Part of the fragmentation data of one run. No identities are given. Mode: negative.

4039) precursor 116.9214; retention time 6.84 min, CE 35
Mz = { 99.925, 100.925 };
ab = { 999, 29 };

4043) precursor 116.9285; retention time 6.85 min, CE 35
Mz = { 99.925, 100.925, 116.928 };
ab = { 999, 34, 896 };

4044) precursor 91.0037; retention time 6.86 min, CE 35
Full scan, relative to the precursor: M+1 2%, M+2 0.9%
Mz = { 54.682, 57.287 };
ab = { 895, 999 };

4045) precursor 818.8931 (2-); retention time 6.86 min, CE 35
Mz = { 95.136, 99.311, 120.027, 127.050, 128.035, 145.097, 165.976, 173.462, 173.472, 212.140, 256.129, 809.876, 816.188, 818.887 };
ab = { 56, 63, 57, 75, 895, 352, 62, 494, 623, 423, 763, 125, 70, 999 };

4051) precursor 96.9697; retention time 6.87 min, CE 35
Mz = { 78.958, 79.957 };
ab = { 999, 785 };

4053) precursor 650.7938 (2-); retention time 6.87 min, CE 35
Mz = { 78.958, 96.969, 115.051, 128.035, 145.061, 145.097, 173.465, 180.102, 181.097, 211.000, 224.139, 256.129, 641.782, 650.789 };
ab = { 61, 70, 236, 305, 65, 68, 202, 67, 49, 83, 54, 128, 301, 999 };

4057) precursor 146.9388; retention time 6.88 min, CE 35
Mz = { 50.957, 61.988, 100.925, 102.931, 102.948, 118.974 };
ab = { 49, 999, 87, 275, 87, 47 };

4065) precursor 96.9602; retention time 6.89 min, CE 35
Mz = { 78.958, 79.957, 96.960 };
ab = { 480, 365, 999 };

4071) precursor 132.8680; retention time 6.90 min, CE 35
Mz = { 56.936, 85.954, 89.082, 99.925, 100.933, 102.931, 115.003, 115.920, 132.867 };
ab = { 33, 31, 38, 150, 541, 182, 32, 999, 405 };

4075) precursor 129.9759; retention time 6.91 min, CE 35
Mz = { 61.988, 65.921, 75.095, 88.040, 99.015 };
ab = { 999, 81, 92, 203, 81 };

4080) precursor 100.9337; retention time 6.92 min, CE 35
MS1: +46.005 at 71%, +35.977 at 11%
Mz = { 51.135, 53.226, 54.576, 55.265, 56.951, 60.111, 66.784, 66.797, 74.706, 77.121, 79.540, 100.933 };
ab = { 909, 760, 845, 808, 832, 956, 862, 893, 953, 879, 812, 999 };

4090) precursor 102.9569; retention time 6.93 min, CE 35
Mz = { 56.470, 56.986, 59.785, 98.725 };
ab = { 917, 898, 999, 917 };

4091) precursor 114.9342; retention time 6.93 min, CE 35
Mz = { 56.192, 58.032, 65.506, 66.636, 78.549, 97.931, 109.498, 114.934 };
ab = { 60, 60, 63, 57, 67, 999, 64, 702 };

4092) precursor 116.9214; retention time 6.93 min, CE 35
Mz = { 99.925, 100.925 };
ab = { 999, 38 };

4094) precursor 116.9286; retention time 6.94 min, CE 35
Mz = { 99.925, 100.925, 116.928 };
ab = { 999, 38, 895 };

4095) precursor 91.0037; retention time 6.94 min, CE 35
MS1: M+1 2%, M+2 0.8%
Mz = { 50.789, 53.177, 63.160, 66.069, 72.162, 72.759, 84.751, 85.784 };
ab = { 873, 999, 833, 895, 939, 834, 893, 942 };

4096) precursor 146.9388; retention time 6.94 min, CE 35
Mz = { 61.988, 64.959, 96.111, 102.931, 102.937, 102.948, 115.010, 119.103 };
ab = { 999, 50, 43, 245, 49, 64, 43, 48 };

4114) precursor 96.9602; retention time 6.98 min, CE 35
Mz = { 78.958, 79.957, 96.960 };
ab = { 439, 333, 999 };

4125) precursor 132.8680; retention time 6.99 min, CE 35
Mz = { 78.958, 96.969, 99.925, 100.933, 102.932, 115.920, 127.143, 132.867 };
ab = { 56, 41, 207, 535, 238, 999, 41, 401 };

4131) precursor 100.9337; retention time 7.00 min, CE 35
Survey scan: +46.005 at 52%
Mz = { 52.968, 54.763, 58.335, 70.144, 72.716 };
ab = { 824, 999, 740, 766, 926 };

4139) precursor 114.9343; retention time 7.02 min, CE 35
Mz = { 55.315, 57.301, 62.114, 66.844, 68.506, 97.931, 114.933 };
ab = { 90, 89, 86, 79, 98, 999, 981 };

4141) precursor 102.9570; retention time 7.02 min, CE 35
Mz = { 50.899, 52.820, 56.691, 80.233 };
ab = { 909, 870, 999, 970 };

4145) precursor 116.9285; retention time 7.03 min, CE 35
Mz = { 99.925, 100.925, 116.928 };
ab = { 999, 35, 883 };

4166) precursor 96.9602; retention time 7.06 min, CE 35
Mz = { 78.958, 79.957, 96.960 };
ab = { 480, 374, 999 };

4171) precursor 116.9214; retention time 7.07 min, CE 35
Mz = { 99.925, 100.925 };
ab = { 999, 36 };

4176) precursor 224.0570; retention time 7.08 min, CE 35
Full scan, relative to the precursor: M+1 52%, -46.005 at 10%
Mz = { 89.916, 101.018, 107.037, 122.024, 123.032, 138.019, 148.039, 150.055, 161.907, 165.042, 177.902, 179.918, 180.066, 224.055 };
ab = { 58, 58, 110, 112, 999, 236, 170, 95, 111, 371, 108, 77, 418, 90 };

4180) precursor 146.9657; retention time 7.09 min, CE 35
Mz = { 61.988, 83.076, 100.925, 102.932, 102.948, 122.074, 146.965 };
ab = { 999, 53, 55, 257, 93, 58, 79 };

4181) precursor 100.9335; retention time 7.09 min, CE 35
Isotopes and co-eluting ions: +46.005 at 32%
Mz = { 53.798, 60.549, 66.996, 75.660, 83.817, 87.133, 94.217 };
ab = { 826, 921, 845, 999, 875, 857, 879 };

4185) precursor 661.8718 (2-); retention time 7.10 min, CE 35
Mz = { 144.113, 145.097, 153.066, 173.471, 269.155, 409.219, 523.298, 539.318, 609.844, 615.845, 624.849, 639.855, 646.862, 661.868 };
ab = { 56, 293, 51, 117, 61, 126, 41, 178, 194, 53, 212, 326, 63, 999 };

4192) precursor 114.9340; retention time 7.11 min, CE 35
Mz = { 62.921, 75.042, 97.931, 114.933 };
ab = { 77, 76, 946, 999 };

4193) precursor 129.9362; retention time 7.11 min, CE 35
Mz = { 50.677, 56.939, 61.988, 66.636, 83.477, 88.040, 89.203, 121.687 };
ab = { 106, 134, 999, 105, 103, 285, 109, 129 };

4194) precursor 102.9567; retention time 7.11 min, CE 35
Mz = { 72.203, 79.021, 90.447 };
ab = { 865, 999, 855 };

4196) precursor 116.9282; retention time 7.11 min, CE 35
Mz = { 99.925, 100.925, 116.928 };
ab = { 999, 39, 927 };

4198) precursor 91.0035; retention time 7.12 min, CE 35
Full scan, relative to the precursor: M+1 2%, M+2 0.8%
Mz = { 51.561, 52.876, 65.506, 68.177 };
ab = { 948, 951, 999, 968 };

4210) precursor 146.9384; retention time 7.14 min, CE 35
Mz = { 61.988, 66.941, 95.098, 100.925, 102.931, 102.948 };
ab = { 999, 52, 55, 72, 326, 56 };

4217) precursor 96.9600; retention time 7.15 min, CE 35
Mz = { 78.958, 79.957, 96.960 };
ab = { 463, 395, 999 };

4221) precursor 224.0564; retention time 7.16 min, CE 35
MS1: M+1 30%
Mz = { 107.037, 110.024, 122.024, 123.032, 138.019, 148.040, 150.055, 161.907, 165.042, 177.902, 179.917, 180.066, 194.045, 224.055 };
ab = { 64, 45, 130, 999, 332, 175, 95, 84, 353, 126, 80, 406, 42, 62 };

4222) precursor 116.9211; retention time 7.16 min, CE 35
Mz = { 99.925, 100.925 };
ab = { 999, 40 };

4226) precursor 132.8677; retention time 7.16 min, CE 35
Mz = { 52.038, 78.958, 80.878, 81.941, 96.969, 99.925, 100.933, 102.931, 102.937, 111.009, 115.003, 115.920, 130.971, 132.867 };
ab = { 32, 31, 34, 37, 44, 188, 603, 202, 32, 32, 49, 999, 40, 242 };

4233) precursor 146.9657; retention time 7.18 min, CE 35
Mz = { 61.988, 100.933, 102.931, 102.937, 102.948 };
ab = { 999, 76, 350, 79, 103 };

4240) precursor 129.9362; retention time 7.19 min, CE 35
Mz = { 61.988, 62.037, 72.997, 88.040, 97.897, 121.130 };
ab = { 999, 99, 105, 231, 84, 94 };

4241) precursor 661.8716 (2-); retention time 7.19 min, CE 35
Mz = { 96.959, 145.098, 173.462, 173.471, 215.150, 269.157, 409.219, 539.316, 609.846, 615.345, 624.848, 639.855, 646.866, 661.868 };
ab = { 59, 273, 86, 185, 57, 56, 119, 138, 205, 63, 182, 346, 69, 999 };

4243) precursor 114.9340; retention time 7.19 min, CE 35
Mz = { 52.070, 68.003, 82.003, 87.098, 97.931, 98.904, 114.933 };
ab = { 89, 106, 95, 94, 999, 95, 891 };

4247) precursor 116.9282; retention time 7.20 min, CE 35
Mz = { 99.925, 100.925, 116.928 };
ab = { 999, 45, 973 };

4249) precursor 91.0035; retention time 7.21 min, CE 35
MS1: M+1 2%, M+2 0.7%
Mz = { 73.765, 83.802 };
ab = { 999, 827 };

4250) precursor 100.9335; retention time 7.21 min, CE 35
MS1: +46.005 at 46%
Mz = { 50.158, 52.658, 54.312, 67.908, 77.849 };
ab = { 895, 897, 999, 840, 947 };

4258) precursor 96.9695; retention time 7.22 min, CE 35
Mz = { 78.958, 79.957 };
ab = { 999, 779 };

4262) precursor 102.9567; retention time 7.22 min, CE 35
Mz = { 54.514, 54.604, 56.048, 58.262, 72.463, 75.407, 78.318, 94.896 };
ab = { 848, 778, 838, 810, 792, 811, 875, 999 };

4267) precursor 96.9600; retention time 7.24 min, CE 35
Mz = { 57.183, 78.958, 79.957, 96.960 };
ab = { 11, 491, 378, 999 };

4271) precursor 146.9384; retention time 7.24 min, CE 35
Mz = { 61.988, 100.925, 102.931, 102.948, 110.908 };
ab = { 999, 57, 150, 89, 64 };

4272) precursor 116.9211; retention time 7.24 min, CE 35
Mz = { 99.925, 100.925 };
ab = { 999, 40 };

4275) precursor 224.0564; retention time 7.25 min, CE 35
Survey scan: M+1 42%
Mz = { 89.916, 107.037, 110.024, 122.024, 123.032, 138.019, 148.039, 150.055, 161.907, 165.042, 177.902, 179.918, 180.066, 224.055 };
ab = { 39, 127, 51, 96, 999, 271, 121, 77, 62, 367, 120, 40, 458, 132 };

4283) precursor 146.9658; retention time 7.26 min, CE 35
Mz = { 61.988, 101.923, 102.931, 102.948, 106.095, 146.964 };
ab = { 999, 60, 240, 72, 70, 73 };

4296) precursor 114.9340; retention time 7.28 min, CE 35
Mz = { 61.059, 97.931, 112.056, 114.933 };
ab = { 82, 986, 89, 999 };

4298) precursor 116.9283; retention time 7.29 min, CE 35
Mz = { 99.925, 100.925, 116.928 };
ab = { 999, 43, 902 };

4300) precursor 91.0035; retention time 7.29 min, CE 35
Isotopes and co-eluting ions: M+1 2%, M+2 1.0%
Mz = { 58.543, 83.465, 84.788, 87.251 };
ab = { 908, 928, 999, 874 };

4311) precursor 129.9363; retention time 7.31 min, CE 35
Mz = { 61.988, 69.049, 88.040, 97.134 };
ab = { 999, 89, 261, 93 };

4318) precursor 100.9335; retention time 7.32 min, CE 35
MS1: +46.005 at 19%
Mz = { 56.889, 65.372, 71.741, 72.963, 77.081 };
ab = { 817, 884, 960, 923, 999 };

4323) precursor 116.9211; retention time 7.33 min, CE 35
Mz = { 99.925, 100.925 };
ab = { 999, 41 };

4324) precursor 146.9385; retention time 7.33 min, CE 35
Mz = { 61.988, 93.935, 102.931, 102.948 };
ab = { 999, 67, 303, 64 };

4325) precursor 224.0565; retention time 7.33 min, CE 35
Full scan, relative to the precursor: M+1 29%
Mz = { 93.034, 107.037, 122.024, 123.032, 138.019, 146.844, 148.039, 150.055, 161.907, 165.042, 177.902, 180.066, 199.031, 224.055 };
ab = { 47, 62, 88, 999, 163, 39, 109, 93, 42, 516, 87, 492, 39, 74 };

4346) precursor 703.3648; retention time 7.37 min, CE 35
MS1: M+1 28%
Mz = { 144.077, 186.124, 243.146, 257.161, 300.167, 411.265, 475.921, 533.650, 585.297, 598.271, 615.307, 622.657, 659.334, 703.362 };
ab = { 63, 64, 85, 59, 76, 56, 54, 58, 146, 69, 90, 57, 158, 999 };

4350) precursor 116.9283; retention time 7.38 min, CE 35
Mz = { 99.925, 100.925, 116.928 };
ab = { 999, 39, 917 };

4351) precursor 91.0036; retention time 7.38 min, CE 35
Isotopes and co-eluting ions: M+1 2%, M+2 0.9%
Mz = { 52.727, 61.670, 61.973, 73.745, 79.449 };
ab = { 992, 999, 965, 987, 926 };

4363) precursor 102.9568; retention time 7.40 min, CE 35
Mz = { 61.570, 68.110, 70.681, 71.621, 75.075, 88.456, 96.369, 97.946, 100.578 };
ab = { 963, 979, 879, 818, 993, 951, 999, 885, 998 };

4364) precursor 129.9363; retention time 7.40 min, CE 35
Mz = { 51.514, 51.660, 61.572, 61.988, 76.040, 79.507, 84.688, 88.040, 107.679 };
ab = { 109, 110, 105, 999, 124, 117, 109, 218, 118 };

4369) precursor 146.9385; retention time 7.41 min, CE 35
Mz = { 61.058, 61.988, 100.925, 100.933, 102.931, 102.937 };
ab = { 48, 999, 71, 79, 299, 88 };

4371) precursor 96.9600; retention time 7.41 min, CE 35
Mz = { 76.012, 78.958, 79.957, 96.959 };
ab = { 13, 530, 384, 999 };

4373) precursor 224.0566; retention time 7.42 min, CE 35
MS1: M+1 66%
Mz = { 94.029, 107.037, 122.024, 122.985, 123.032, 129.156, 138.019, 148.039, 161.907, 165.042, 177.902, 179.918, 180.066, 224.054 };
ab = { 68, 70, 124, 41, 999, 45, 210, 100, 55, 327, 107, 66, 445, 72 };

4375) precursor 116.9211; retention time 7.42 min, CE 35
Mz = { 99.925, 100.925 };
ab = { 999, 38 };

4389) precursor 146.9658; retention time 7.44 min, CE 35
Mz = { 61.006, 61.988, 67.044, 100.925, 102.931, 107.948, 146.965 };
ab = { 71, 999, 73, 62, 358, 70, 76 };

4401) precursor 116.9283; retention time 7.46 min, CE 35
Mz = { 73.029, 99.925, 100.925, 116.928 };
ab = { 23, 999, 38, 925 };

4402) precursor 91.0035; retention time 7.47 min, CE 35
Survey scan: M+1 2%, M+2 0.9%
Mz = { 52.882, 54.710, 56.345, 66.936, 73.805, 80.466, 81.544, 82.789 };
ab = { 690, 819, 768, 999, 832, 789, 694, 702 };

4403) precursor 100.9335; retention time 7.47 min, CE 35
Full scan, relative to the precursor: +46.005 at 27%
Mz = { 50.847, 50.849, 54.735, 68.537, 74.683, 77.432, 88.499, 91.656 };
ab = { 685, 894, 999, 804, 928, 774, 908, 799 };

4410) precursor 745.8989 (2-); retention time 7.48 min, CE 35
Mz = { 128.035, 130.087, 173.470, 201.124, 204.113, 232.108, 252.145, 297.647, 686.863, 692.864, 701.869, 723.882, 724.392, 745.895 };
ab = { 166, 217, 71, 70, 59, 227, 76, 68, 235, 84, 218, 516, 61, 999 };

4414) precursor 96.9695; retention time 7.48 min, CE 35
Mz = { 78.959, 79.957 };
ab = { 999, 824 };

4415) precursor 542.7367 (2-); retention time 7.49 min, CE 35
Mz = { 88.040, 129.066, 148.776, 148.785, 148.795, 148.804, 148.814, 173.463, 173.472, 181.097, 312.156, 533.728, 542.733, 598.214 };
ab = { 108, 284, 93, 116, 136, 124, 92, 84, 87, 120, 198, 461, 999, 122 };

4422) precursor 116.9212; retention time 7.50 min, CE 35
Mz = { 99.925, 100.925 };
ab = { 999, 40 };

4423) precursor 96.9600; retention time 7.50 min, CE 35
Mz = { 78.959, 79.957, 96.960 };
ab = { 603, 399, 999 };

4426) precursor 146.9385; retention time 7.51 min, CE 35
Mz = { 61.988, 77.007, 83.878, 102.931, 111.109 };
ab = { 999, 84, 92, 424, 84 };

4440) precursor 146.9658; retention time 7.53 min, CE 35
Mz = { 61.988, 76.028, 84.930, 91.094, 100.933, 102.931, 102.937, 108.069 };
ab = { 999, 85, 84, 56, 79, 281, 77, 61 };

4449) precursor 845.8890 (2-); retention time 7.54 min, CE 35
Mz = { 73.040, 96.008, 109.016, 113.071, 115.051, 148.791, 148.800, 181.098, 224.139, 225.087, 339.165, 402.213, 836.880, 845.882 };
ab = { 169, 163, 403, 160, 799, 225, 210, 462, 203, 373, 212, 196, 457, 999 };

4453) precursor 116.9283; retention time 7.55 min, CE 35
Mz = { 99.925, 100.925, 116.928 };
ab = { 999, 47, 982 };

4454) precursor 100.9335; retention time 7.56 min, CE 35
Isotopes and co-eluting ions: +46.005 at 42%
Mz = { 59.126, 67.549, 80.755, 81.839 };
ab = { 999, 989, 828, 939 };

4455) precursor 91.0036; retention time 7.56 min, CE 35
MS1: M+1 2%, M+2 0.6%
Mz = { 51.371, 53.631, 55.129, 67.457, 71.983, 86.282 };
ab = { 849, 729, 953, 999, 935, 901 };

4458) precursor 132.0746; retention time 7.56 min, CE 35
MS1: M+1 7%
Mz = { 54.046, 84.930, 86.069, 88.040, 99.925, 100.925, 100.933, 101.933, 116.920, 132.074 };
ab = { 29, 31, 89, 30, 230, 75, 72, 999, 29, 59 };

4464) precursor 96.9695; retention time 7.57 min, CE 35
Mz = { 78.547, 78.958, 79.957 };
ab = { 21, 999, 671 };

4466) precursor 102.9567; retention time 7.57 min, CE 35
Mz = { 52.059, 59.908, 64.053, 91.939 };
ab = { 785, 977, 874, 999 };

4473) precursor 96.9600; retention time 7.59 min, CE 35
Mz = { 54.805, 78.409, 78.958, 79.957, 82.783, 91.591, 96.959 };
ab = { 14, 13, 513, 365, 15, 12, 999 };

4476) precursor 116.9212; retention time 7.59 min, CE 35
Mz = { 73.029, 99.925, 100.925 };
ab = { 20, 999, 43 };

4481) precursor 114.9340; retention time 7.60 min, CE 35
Mz = { 54.350, 56.934, 72.657, 79.473, 84.738, 94.618, 97.931, 108.182, 114.933 };
ab = { 80, 73, 85, 73, 80, 72, 963, 69, 999 };

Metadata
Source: Homo sapiens
Acquired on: Thermo Fusion Tribrid Orbitrap
Treatment: before FMT-AID
Material: colon biopsy
Clinical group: ulcerative colitis
Sample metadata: factor: Pre-FMT; sample source: Biopsy; chromatography: Reversed phase; ACQUITY UPLC CSH C18 (100 x 1 mm, 1.7 um)
Data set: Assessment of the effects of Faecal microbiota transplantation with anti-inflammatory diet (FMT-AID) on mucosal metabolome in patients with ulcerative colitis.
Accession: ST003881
